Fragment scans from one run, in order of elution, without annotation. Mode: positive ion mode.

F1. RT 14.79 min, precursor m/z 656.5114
# m/e  RelativeIntensity %
71.046  2.78
71.050  16.99
74.061  2.05
74.097  100.00
184.074  85.40
639.311  2.99

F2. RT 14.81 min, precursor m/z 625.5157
# m/e  RelativeIntensity %
104.108  2.03
184.073  100.00
185.077  3.32
264.124  70.12
282.134  41.41
313.276  2.24
335.178  2.02
338.197  40.43
625.515  8.50

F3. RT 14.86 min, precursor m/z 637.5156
# m/e  RelativeIntensity %
83.050  3.37
107.050  2.75
184.074  97.22
185.077  8.67
204.139  5.40
267.123  2.61
276.123  33.47
294.134  17.16
350.197  22.57
415.176  100.00
471.239  30.15
525.183  6.18
563.228  17.02
581.243  45.21
619.290  11.78

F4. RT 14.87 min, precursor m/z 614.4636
# m/e  RelativeIntensity %
76.983  2.30
91.971  2.43
104.108  2.59
127.995  2.47
133.086  3.16
177.113  2.92
184.074  100.00
185.078  6.10
194.007  2.54
220.818  2.64
239.093  22.25
240.096  13.09
251.923  2.67
258.192  2.58
277.217  3.42
295.154  2.82
416.254  3.27
477.894  3.06

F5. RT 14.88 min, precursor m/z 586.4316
# m/e  RelativeIntensity %
63.072  2.96
66.005  3.13
178.076  3.93
184.074  100.00
211.060  41.46
240.931  4.09
267.125  4.71
285.135  13.46
323.322  3.61
385.913  4.15
537.329  3.89

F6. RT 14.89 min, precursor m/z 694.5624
# m/e  RelativeIntensity %
83.050  5.65
149.060  4.29
163.113  4.24
184.074  93.46
185.077  8.17
267.124  4.24
337.275  4.65
351.256  2.26
415.175  75.15
416.179  100.00
471.239  39.18
472.242  78.12
528.304  19.27
531.406  5.31
563.227  7.26
564.232  27.49
620.293  20.10
676.355  16.74

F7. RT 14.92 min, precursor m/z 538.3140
# m/e  RelativeIntensity %
70.996  17.24
184.074  100.00
223.064  7.00
299.063  7.84
301.059  3.76
415.038  6.10
503.107  6.16
538.318  12.84

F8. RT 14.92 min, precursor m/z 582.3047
# m/e  RelativeIntensity %
71.008  12.50
71.012  2.66
184.074  100.00
195.149  2.37
582.307  19.86

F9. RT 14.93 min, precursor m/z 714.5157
# m/e  RelativeIntensity %
184.074  100.00
185.078  2.78
263.091  4.70
279.086  4.15
307.081  22.07
325.092  27.54
335.150  2.99
381.155  16.74
616.498  2.97

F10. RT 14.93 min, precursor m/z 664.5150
# m/e  RelativeIntensity %
70.991  12.77
70.996  10.57
81.070  2.11
184.074  100.00
189.113  2.44
227.128  2.71
275.202  9.53
293.211  73.63
311.223  2.16
337.274  90.67
348.148  2.16
367.249  59.33
456.713  2.26
608.390  2.87
629.478  80.03

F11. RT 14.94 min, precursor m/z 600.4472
# m/e  RelativeIntensity %
89.061  2.84
133.087  7.60
177.111  3.00
184.074  76.51
185.077  2.86
207.066  6.61
225.076  100.00
243.087  12.99
253.071  5.72
267.087  2.21
281.138  16.65
299.149  21.40
337.202  30.37
355.214  4.97
411.276  14.11
467.337  3.26
523.399  8.24

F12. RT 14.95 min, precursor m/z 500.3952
# m/e  RelativeIntensity %
57.071  6.53
71.087  12.74
74.985  3.31
102.139  3.95
102.893  3.69
167.034  100.00
184.074  36.52
185.045  39.65
203.056  4.93
239.239  4.60
241.108  56.79
241.884  3.87
259.119  6.28
301.813  4.06
315.180  14.72

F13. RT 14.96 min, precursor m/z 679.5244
# m/e  RelativeIntensity %
87.092  2.64
88.076  2.19
184.074  100.00
185.077  7.12
279.133  2.42
307.203  3.24
353.208  5.56
391.259  50.68
409.268  2.13
465.333  43.41
521.396  9.43
567.404  2.49
595.467  2.99
679.529  27.12

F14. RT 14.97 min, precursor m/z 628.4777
# m/e  RelativeIntensity %
89.060  2.30
133.087  7.59
177.113  2.88
184.074  100.00
185.077  2.91
225.077  11.08
281.139  2.53
299.148  3.33
355.071  2.29
411.277  2.68
415.257  3.69

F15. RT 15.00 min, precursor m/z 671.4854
# m/e  RelativeIntensity %
70.984  14.14
70.989  9.54
184.074  100.00
185.077  2.04
222.766  2.13
621.621  2.41
671.488  60.01

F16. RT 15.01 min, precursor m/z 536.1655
# m/e  RelativeIntensity %
91.058  5.54
167.056  20.23
184.073  96.29
222.122  4.61
224.980  4.21
233.081  5.60
239.097  6.23
253.809  5.37
263.809  5.15
281.051  19.18
297.082  6.43
299.062  100.00
359.033  6.67
404.086  4.94
406.233  5.04
415.036  22.96
503.107  22.78

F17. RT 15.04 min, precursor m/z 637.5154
# m/e  RelativeIntensity %
184.074  100.00
185.078  5.68
201.885  2.29
204.024  2.35
210.186  5.36
227.212  5.25
240.033  2.93
255.206  3.88
276.124  12.63
282.686  2.66
294.134  16.06
350.197  4.21
449.799  3.00
513.354  5.55
525.181  10.52
547.518  19.56
581.243  84.91

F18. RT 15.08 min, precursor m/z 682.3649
# m/e  RelativeIntensity %
184.074  100.00
185.078  2.89
229.144  12.13
337.274  19.12
491.373  5.74
581.243  6.15
637.307  16.96

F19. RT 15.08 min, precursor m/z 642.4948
# m/e  RelativeIntensity %
100.875  2.03
184.074  100.00
185.078  3.67
252.851  2.26
263.043  2.08
281.103  10.31
396.446  2.33

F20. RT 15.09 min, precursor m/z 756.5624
# m/e  RelativeIntensity %
184.074  100.00
185.077  4.84
279.087  10.07
297.097  20.81
613.487  6.43

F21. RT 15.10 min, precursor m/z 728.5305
# m/e  RelativeIntensity %
70.958  4.30
70.962  7.63
184.074  100.00
185.077  3.39
279.086  19.18
297.097  34.96
613.483  5.45

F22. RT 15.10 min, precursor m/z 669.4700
# m/e  RelativeIntensity %
86.097  2.28
144.882  2.09
184.074  100.00
184.225  2.19
224.818  2.15
252.087  23.66
521.134  2.13
573.311  2.94
652.628  2.27
669.471  67.72

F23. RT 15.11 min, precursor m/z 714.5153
# m/e  RelativeIntensity %
184.074  100.00
263.092  7.21
279.087  7.42
283.083  4.61
307.082  44.34
325.092  45.51
335.151  6.93
363.144  2.01
381.154  45.95
391.213  3.25
437.219  13.78

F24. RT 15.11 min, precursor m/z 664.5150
# m/e  RelativeIntensity %
86.097  2.78
99.081  2.97
119.157  2.17
184.074  97.31
185.078  3.57
219.896  2.30
233.153  2.56
288.043  2.79
293.211  93.02
293.242  4.53
337.274  100.00
367.248  74.66
367.290  4.04
552.342  3.41
629.478  62.94

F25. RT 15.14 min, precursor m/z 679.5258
# m/e  RelativeIntensity %
184.074  92.33
185.077  6.84
335.197  100.00
353.207  18.53
363.264  3.35
391.259  30.10
409.270  6.26
465.333  69.78
521.394  17.44
567.398  5.77
577.457  8.78
595.469  14.20
679.527  64.26

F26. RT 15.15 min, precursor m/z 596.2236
# m/e  RelativeIntensity %
71.010  40.84
105.146  2.99
149.045  11.52
167.056  10.72
184.074  99.41
223.065  12.57
265.085  3.18
281.053  11.52
299.062  100.00
355.070  34.33
359.029  14.98
371.100  21.97
415.037  26.10
503.108  22.02
503.941  3.56
562.558  3.74

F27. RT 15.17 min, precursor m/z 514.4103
# m/e  RelativeIntensity %
71.087  5.12
79.027  2.89
80.080  3.31
109.066  4.82
181.050  100.00
184.074  36.69
199.061  46.95
223.099  3.20
255.123  95.46
277.124  3.60
362.052  4.73

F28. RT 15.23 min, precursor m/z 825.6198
# m/e  RelativeIntensity %
86.097  2.03
104.107  2.48
184.074  100.00
185.077  6.35
334.165  76.12
352.176  27.47
394.184  4.49
464.301  21.66

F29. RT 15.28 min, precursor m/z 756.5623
# m/e  RelativeIntensity %
71.050  3.89
71.055  2.59
184.074  62.11
185.077  2.93
235.097  5.08
261.076  3.83
279.087  42.33
297.097  100.00
353.160  19.65
391.210  2.43
409.223  10.08
427.234  2.01
613.482  3.62

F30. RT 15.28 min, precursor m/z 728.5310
# m/e  RelativeIntensity %
184.074  27.76
207.102  2.12
235.096  7.95
261.076  2.67
279.087  71.34
297.097  100.00
353.160  49.27
391.211  2.01
409.222  15.80
465.286  3.37

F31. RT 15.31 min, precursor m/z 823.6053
# m/e  RelativeIntensity %
104.108  2.12
184.074  100.00
185.077  8.47
186.078  2.21
332.149  2.80
374.160  27.32
392.171  26.00
448.234  18.59
504.296  3.74

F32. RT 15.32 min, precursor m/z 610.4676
# m/e  RelativeIntensity %
138.055  6.78
184.060  4.91
184.074  18.69
210.077  4.99
238.071  6.24
239.096  3.26
256.083  2.81
296.186  7.41
299.062  2.80
340.213  3.41
350.196  38.13
355.070  17.54
368.207  19.12
480.333  100.00
486.428  5.94
498.344  10.39
572.311  6.51

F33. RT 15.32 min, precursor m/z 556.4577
# m/e  RelativeIntensity %
59.061  24.67
60.082  100.00
89.061  15.12
133.087  20.13
145.902  4.41
177.113  5.03
184.074  26.56
221.139  3.54
255.711  3.92
371.226  24.33
525.512  3.45
556.450  4.27

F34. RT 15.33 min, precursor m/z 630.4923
# m/e  RelativeIntensity %
74.061  12.84
116.107  53.76
134.118  3.60
184.074  100.00
185.077  3.77
393.352  2.08
572.304  6.43

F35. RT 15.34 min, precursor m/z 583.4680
# m/e  RelativeIntensity %
86.097  4.28
87.093  52.73
108.952  3.99
125.944  3.73
158.820  4.36
184.074  100.00
185.076  6.55
185.891  4.22
215.784  4.20
250.039  4.93
360.260  4.22
467.363  4.55
471.729  5.45
480.745  5.59

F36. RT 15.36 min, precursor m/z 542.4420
# m/e  RelativeIntensity %
71.086  10.19
109.065  4.63
137.060  2.10
181.050  88.77
184.074  13.92
199.060  100.00
255.123  74.41
311.187  7.16

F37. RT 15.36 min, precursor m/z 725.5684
# m/e  RelativeIntensity %
70.986  8.41
70.991  10.22
104.108  2.15
184.074  100.00
185.078  9.34
290.139  2.89
292.153  2.60
336.144  28.91
392.207  13.15

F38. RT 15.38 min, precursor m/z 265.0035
# m/e  RelativeIntensity %
110.957  2.67
127.086  2.58
163.115  2.95
171.184  2.71
241.988  4.87
256.004  68.60
265.004  100.00

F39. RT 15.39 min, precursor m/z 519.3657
# m/e  RelativeIntensity %
56.036  0.94
71.017  10.74
71.021  5.16
104.108  5.62
105.111  1.49
184.074  13.92
226.053  1.26
247.217  1.22
286.691  1.37
299.063  4.76
312.209  1.76
356.280  1.51
397.683  1.30
460.254  2.23
481.670  1.51
502.368  1.37
519.369  100.00

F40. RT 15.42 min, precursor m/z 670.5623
# m/e  RelativeIntensity %
184.073  100.00
185.077  2.08
299.259  9.13
355.284  83.50
355.327  2.76
550.326  3.51
611.424  2.17
611.807  2.03
635.525  51.71

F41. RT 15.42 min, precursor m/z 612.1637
# m/e  RelativeIntensity %
54.999  3.93
101.010  3.33
184.074  100.00
215.114  4.17
223.064  48.29
239.096  5.74
281.052  14.62
297.083  41.75
299.062  56.01
355.071  56.30
356.071  6.39
357.069  17.71
418.998  8.26
482.333  4.38
489.054  29.66

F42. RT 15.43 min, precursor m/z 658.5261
# m/e  RelativeIntensity %
89.060  3.97
100.870  2.19
133.086  12.48
154.973  2.39
169.050  2.68
177.112  4.04
184.074  93.02
185.078  3.33
197.081  4.28
210.022  2.37
241.071  100.00
257.066  3.09
258.068  2.75
259.081  19.07
371.207  10.13
459.279  4.37
496.606  2.27
523.342  2.42

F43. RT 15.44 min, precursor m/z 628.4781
# m/e  RelativeIntensity %
71.086  5.90
104.108  2.44
133.086  6.33
184.074  100.00
185.078  6.67
211.060  7.16
221.045  2.11
229.071  8.11
239.055  28.93
257.066  45.09
369.191  2.70
415.255  6.32
628.473  2.39

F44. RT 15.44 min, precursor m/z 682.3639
# m/e  RelativeIntensity %
184.074  100.00
185.078  7.03
227.970  2.07
300.209  2.19
506.557  2.45
581.246  7.31
637.306  25.22

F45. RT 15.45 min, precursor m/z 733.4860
# m/e  RelativeIntensity %
184.074  100.00
185.078  5.86
733.487  65.33

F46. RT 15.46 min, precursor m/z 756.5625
# m/e  RelativeIntensity %
71.052  4.94
184.074  58.01
185.076  2.43
235.097  2.16
261.076  2.85
279.087  25.42
297.097  100.00
335.149  2.25
353.160  23.03
409.222  15.83
427.234  2.09
539.360  3.18
756.567  2.74

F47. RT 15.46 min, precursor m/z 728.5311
# m/e  RelativeIntensity %
184.074  26.93
235.097  2.91
261.076  3.19
279.087  23.88
297.097  100.00
317.138  2.35
335.149  4.93
353.160  45.83
409.223  18.10
539.359  2.11

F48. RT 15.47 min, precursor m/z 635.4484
# m/e  RelativeIntensity %
118.007  2.23
118.116  2.86
147.940  2.90
184.074  88.62
185.078  4.46
272.002  2.78
417.728  2.83
514.019  3.37
635.448  100.00

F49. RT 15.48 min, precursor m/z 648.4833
# m/e  RelativeIntensity %
71.086  6.07
184.074  100.00
185.077  13.31
286.145  13.75
304.155  14.12
322.164  10.62
350.161  14.47
378.227  17.21
406.224  26.10
434.291  9.68
462.285  27.59
490.353  17.41
518.350  14.69
528.343  2.70
536.358  6.22
546.413  2.77
574.408  5.78
648.483  61.62

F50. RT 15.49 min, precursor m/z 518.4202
# m/e  RelativeIntensity %
69.046  6.62
86.097  6.79
93.997  4.15
104.108  100.00
120.094  4.40
184.074  45.87
339.109  5.27
402.337  5.95
453.842  5.84
459.247  68.36

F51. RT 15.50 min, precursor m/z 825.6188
# m/e  RelativeIntensity %
86.097  2.23
104.107  2.17
184.074  100.00
185.077  5.94
306.170  3.30
334.165  38.55
352.176  97.71
393.174  3.00
394.182  3.86
464.299  6.41

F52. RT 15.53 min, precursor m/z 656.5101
# m/e  RelativeIntensity %
71.086  3.32
104.107  3.52
184.074  100.00
221.044  4.59
239.055  47.29
257.066  33.03
267.086  9.09
285.098  4.18
369.191  9.45
497.341  2.72
639.307  3.55
656.515  2.97

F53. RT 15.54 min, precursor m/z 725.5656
# m/e  RelativeIntensity %
169.050  4.12
184.074  54.05
185.077  4.22
274.145  2.98
290.139  8.32
292.155  4.36
318.134  6.49
336.144  100.00
354.154  4.97
392.207  35.82
410.217  4.54
465.334  6.37
466.280  2.09
466.336  9.59
680.530  4.87

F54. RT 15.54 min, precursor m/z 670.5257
# m/e  RelativeIntensity %
181.050  7.36
184.073  36.69
209.081  9.80
253.071  100.00
263.236  3.20
271.082  19.54
299.259  7.26
355.285  65.19
383.208  4.94
635.526  43.63

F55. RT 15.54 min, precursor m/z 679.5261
# m/e  RelativeIntensity %
184.074  63.13
335.197  25.61
353.207  13.68
391.259  27.37
409.273  5.40
437.339  3.30
465.333  100.00
521.395  20.13
549.390  4.77
567.400  3.54
577.458  2.92
595.469  12.89
679.527  45.19

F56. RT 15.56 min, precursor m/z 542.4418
# m/e  RelativeIntensity %
80.107  4.66
135.912  4.13
176.126  4.70
181.049  44.97
184.074  100.00
184.794  4.07
199.061  32.89
255.122  42.04
488.175  5.98
496.812  6.10
517.235  6.50

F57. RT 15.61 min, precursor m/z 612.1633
# m/e  RelativeIntensity %
91.058  3.56
167.055  2.65
184.073  5.14
223.064  63.23
281.051  12.12
297.083  50.15
299.062  68.85
355.070  100.00
371.102  16.87
373.081  6.55
475.004  3.00

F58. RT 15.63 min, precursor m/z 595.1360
# m/e  RelativeIntensity %
88.983  2.41
184.074  66.94
185.078  3.73
223.064  49.17
235.097  3.49
249.884  2.43
261.077  3.44
279.086  38.31
281.053  13.23
285.010  2.40
297.096  31.64
299.062  93.90
299.094  3.41
320.668  2.47
353.159  2.63
355.070  100.00
371.102  5.37
373.081  4.58

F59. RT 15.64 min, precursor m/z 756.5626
# m/e  RelativeIntensity %
71.052  4.24
184.074  61.08
185.076  3.38
235.096  2.62
237.076  2.35
255.087  5.33
261.076  4.10
279.087  43.77
297.097  100.00
335.149  2.74
353.160  36.08
409.222  22.22
465.285  7.25
539.358  2.20
756.566  3.45

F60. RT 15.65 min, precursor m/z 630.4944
# m/e  RelativeIntensity %
71.086  3.99
169.050  7.59
184.074  65.04
185.078  2.02
197.082  6.16
241.071  100.00
241.096  3.27
259.081  18.51
371.209  2.42
572.306  10.19

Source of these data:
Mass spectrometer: Q Exactive
Run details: run type: standard; material: lipid standard mix
Study: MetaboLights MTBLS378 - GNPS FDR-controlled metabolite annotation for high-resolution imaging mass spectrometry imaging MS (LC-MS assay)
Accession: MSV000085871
